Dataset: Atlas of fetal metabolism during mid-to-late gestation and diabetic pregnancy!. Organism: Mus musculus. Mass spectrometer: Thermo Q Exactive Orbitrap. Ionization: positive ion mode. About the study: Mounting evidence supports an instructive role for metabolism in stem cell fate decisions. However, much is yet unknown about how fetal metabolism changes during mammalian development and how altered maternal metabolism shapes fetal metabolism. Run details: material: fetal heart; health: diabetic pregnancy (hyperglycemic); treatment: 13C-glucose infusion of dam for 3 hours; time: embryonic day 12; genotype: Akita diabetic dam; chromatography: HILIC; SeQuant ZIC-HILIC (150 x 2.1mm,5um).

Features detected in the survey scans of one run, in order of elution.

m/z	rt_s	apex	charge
563.549	419	9.1e4	-
223.081	419	6.2e4	-
273.017	419	5.0e4	-
164.066	419	3.9e4	-
205.085	419	1.7e4	-
170.057	422	2.3e5	-
310.131	422	2.0e5	-
336.086	422	2.0e5	-
343.152	422	1.8e5	-
311.135	422	1.5e5	-
247.139	422	1.5e5	-
174.087	422	1.2e5	-
312.138	422	1.1e5	-
196.060	422	6.3e4	-
212.135	422	4.6e4	-
317.154	422	3.8e4	-
337.108	422	3.5e4	-
229.085	422	3.4e4	-
90.092	422	3.0e4	-
741.188	422	2.6e4	-
125.983	425	2.1e5	-
126.059	425	2.0e5	-
258.083	425	1.9e5	-
98.983	425	1.1e5	-
126.015	425	1.0e5	-
751.093	425	9.8e4	-
361.086	425	9.0e4	-
110.007	425	8.0e4	-
261.604	425	7.2e4	-
876.104	425	7.0e4	-
126.009	425	6.5e4	-
258.185	425	6.0e4	-
643.105	425	5.7e4	-
375.197	425	3.5e4	-
518.091	428	2.5e5	-
393.076	428	2.4e5	-
104.107	428	2.3e5	-
378.045	428	1.6e5	-
127.019	428	1.6e5	-
446.157	428	1.4e5	-
283.109	428	1.2e5	-
469.196	428	1.1e5	-
86.096	428	9.4e4	-
628.074	428	9.2e4	-
503.060	428	8.5e4	-
257.079	428	6.9e4	-
590.111	431	2.5e5	1
258.144	431	2.1e5	-
715.126	431	1.8e5	-
258.224	431	1.7e5	-
468.108	431	1.5e5	-
90.046	431	1.2e5	-
705.221	431	8.9e4	-
873.275	431	7.0e4	-
965.153	431	5.4e4	-
251.079	431	4.9e4	-
215.102	431	3.6e4	-
147.068	434	2.2e5	-
515.211	434	1.5e5	-
278.099	434	1.1e5	-
131.081	434	8.7e4	-
126.012	434	7.7e4	-
216.067	434	4.8e4	-
72.055	437	1.3e5	-
110.071	437	8.3e4	-
91.052	437	7.8e4	-
93.055	437	4.5e4	-
147.123	440	2.2e5	-
90.057	440	2.1e5	-
84.045	440	2.0e5	-
147.028	440	1.7e5	-
610.083	440	1.2e5	-
87.079	440	1.2e5	-
90.059	440	9.8e4	-
90.033	440	6.3e4	-
90.047	440	6.2e4	-
762.243	440	4.3e4	-
102.092	440	2.9e4	-
272.079	444	2.1e5	1
485.069	444	1.7e5	-
147.086	444	1.4e5	-
735.097	444	7.4e4	-
522.119	444	7.2e4	-
237.037	444	5.8e4	-
669.131	444	4.8e4	-
91.286	444	3.4e4	-
129.066	447	2.4e5	-
101.071	447	2.1e5	-
147.064	447	1.9e5	-
147.088	447	1.7e5	-
171.076	447	1.7e5	-
92.017	447	1.5e5	-
73.790	447	1.1e5	-
258.168	447	9.8e4	-
136.061	447	9.7e4	-
914.142	447	8.5e4	-
360.055	447	7.4e4	-
542.066	447	7.0e4	-
217.129	447	6.3e4	-
351.079	447	5.8e4	-
